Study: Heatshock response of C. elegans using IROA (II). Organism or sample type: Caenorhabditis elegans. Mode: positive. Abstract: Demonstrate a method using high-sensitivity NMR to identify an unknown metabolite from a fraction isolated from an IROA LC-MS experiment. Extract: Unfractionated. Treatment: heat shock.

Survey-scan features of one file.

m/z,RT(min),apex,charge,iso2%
141.9587,0.03,1.3e8,1,-
159.9692,0.03,8.2e7,-,-
118.9427,0.03,4.6e7,1,1
136.9533,0.03,4.1e7,-,-
113.9638,0.03,3.0e7,1,3
84.0808,0.07,2.0e7,-,-
135.1016,0.22,2.1e7,1,-
84.0809,0.47,2.0e7,-,-
84.0808,0.63,2.0e7,-,-
84.0808,0.70,2.1e7,-,-
76.0942,0.72,2.6e7,-,-
84.0809,0.74,2.3e7,1,-
76.0942,0.74,2.9e7,1,4
146.1653,0.75,6.6e8,-,-
153.1885,0.75,5.4e8,1,-
152.1853,0.75,2.4e8,-,-
147.1685,0.75,2.3e8,-,-
151.1821,0.75,9.1e7,-,-
150.1787,0.75,4.8e7,-,-
148.1719,0.75,4.7e7,-,-
129.1387,0.75,4.0e7,-,-
149.1753,0.75,3.7e7,-,-
76.0943,0.75,3.0e7,-,-
93.1208,0.75,2.4e7,-,-
89.1074,0.75,2.3e7,-,-
136.1623,0.75,2.3e7,-,-
72.0809,0.76,2.2e7,-,-
147.1129,0.77,8.3e7,-,-
148.1161,0.77,2.6e7,1,5
130.0864,0.77,2.5e7,-,-
168.1471,0.80,3.9e7,-,-
226.9514,0.81,4.1e7,1,1
90.9767,0.81,3.8e7,1,-
175.1706,0.84,2.9e7,-,-
112.8958,0.84,2.5e7,-,-
122.9246,0.84,5.8e7,1,15
242.9254,0.84,4.4e7,-,-
258.8993,0.84,2.7e7,1,15
104.1070,0.86,3.6e7,-,-
90.0550,0.86,3.5e7,-,-
